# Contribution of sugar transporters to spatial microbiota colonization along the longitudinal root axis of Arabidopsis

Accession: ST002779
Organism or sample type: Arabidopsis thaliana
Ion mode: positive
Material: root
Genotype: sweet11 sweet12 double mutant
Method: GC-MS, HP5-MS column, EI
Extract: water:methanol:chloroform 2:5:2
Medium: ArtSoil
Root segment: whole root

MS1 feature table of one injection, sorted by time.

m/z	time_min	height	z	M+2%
61.0	6.62	2.3e3	-	-
95.0	6.62	1.5e3	-	-
71.0	6.62	2.6e3	-	-
105.0	6.64	1.0e4	-	-
136.0	6.64	5.8e3	-	-
151.0	6.66	1.1e4	-	-
152.0	6.66	4.7e3	-	-
274.0	6.66	3.7e3	1	-
81.0	6.66	2.1e3	-	-
187.1	6.67	1.4e4	1	8
89.0	6.67	2.0e3	-	-
103.0	6.68	1.2e4	-	-
104.0	6.68	2.0e3	-	-
95.0	6.68	2.2e3	-	-
98.1	6.68	1.9e3	-	-
100.0	6.68	7.3e3	-	-
93.9	6.68	4.5e3	-	-
114.0	6.68	2.4e3	-	-
96.0	6.68	2.0e3	-	-
86.9	6.68	1.9e3	-	-
82.0	6.68	1.8e3	-	-
68.0	6.68	1.7e3	-	-
190.1	6.69	1.4e4	-	-
218.1	6.69	7.5e3	1	10
133.0	6.69	5.8e3	-	-
94.1	6.69	3.7e3	-	-
128.0	6.69	3.7e3	-	-
101.3	6.69	3.5e3	-	-
191.1	6.69	3.5e3	-	-
86.0	6.69	3.3e3	-	-
87.9	6.69	2.9e3	-	-
192.0	6.69	1.5e3	-	-
204.1	6.69	4.7e3	1	12
117.0	6.78	2.9e3	-	-
155.0	6.78	1.8e3	-	-
175.0	6.78	1.5e3	-	-
183.0	6.82	1.5e3	-	-
214.0	6.83	1.7e3	1	-
151.0	6.85	6.1e3	1	-
119.0	6.85	2.0e3	-	-
205.0	6.86	1.3e4	1	-
110.0	6.86	1.3e4	-	-
88.0	6.86	1.0e4	-	-
103.0	6.86	9.7e3	-	-
133.1	6.86	7.0e3	-	-
209.0	6.86	4.8e3	1	-
191.0	6.86	4.0e3	1	-
193.0	6.86	3.4e3	1	-
189.0	6.86	2.4e3	-	-
89.0	6.86	1.7e3	-	-
165.9	6.86	1.7e3	-	-
210.9	6.86	1.5e3	-	-
204.1	6.86	6.2e3	-	-
105.9	6.86	3.9e3	-	-
104.0	6.86	3.2e3	-	-
86.0	6.86	2.1e3	-	-
114.9	6.86	1.5e3	-	-
176.0	6.86	3.6e3	-	-
122.1	6.87	1.0e4	-	-
81.1	6.87	9.0e3	-	-
138.1	6.87	9.0e3	-	-
95.1	6.87	8.9e3	-	-
94.1	6.87	6.0e3	-	-
68.1	6.87	4.9e3	-	-
111.1	6.87	4.8e3	-	-
93.1	6.87	4.4e3	-	-
108.0	6.87	4.3e3	-	-
70.0	6.87	4.0e3	-	-
112.0	6.87	3.8e3	-	-
101.1	6.87	3.7e3	-	-
71.1	6.87	3.3e3	-	-
140.1	6.87	3.1e3	-	-
121.1	6.87	3.0e3	-	-
109.0	6.87	2.8e3	-	-
114.0	6.87	2.7e3	-	-
65.0	6.87	1.9e3	-	-
113.0	6.87	1.9e3	-	-
168.1	6.87	1.5e3	-	-
126.1	6.87	1.4e4	-	-
96.1	6.87	1.2e4	-	-
124.1	6.87	1.1e4	1	-
67.0	6.87	8.6e3	-	-
141.1	6.87	7.5e3	-	-
123.1	6.87	7.0e3	-	-
80.0	6.87	6.5e3	-	-
265.0	6.91	3.4e3	1	-
325.1	6.91	7.0e3	-	-
248.9	6.91	2.2e3	-	-
192.9	6.91	2.2e3	1	-
326.1	6.92	2.9e3	-	-
207.9	6.92	1.7e3	-	-
228.0	6.92	9.1e3	1	6
129.0	6.93	3.1e3	-	-
82.1	6.94	1.4e4	-	-
68.0	6.94	5.0e3	-	-
93.0	6.94	4.4e3	-	-
111.1	6.94	4.3e3	-	-
108.0	6.94	4.2e3	-	-
105.1	6.94	2.9e3	-	-
65.0	6.94	2.1e3	-	-
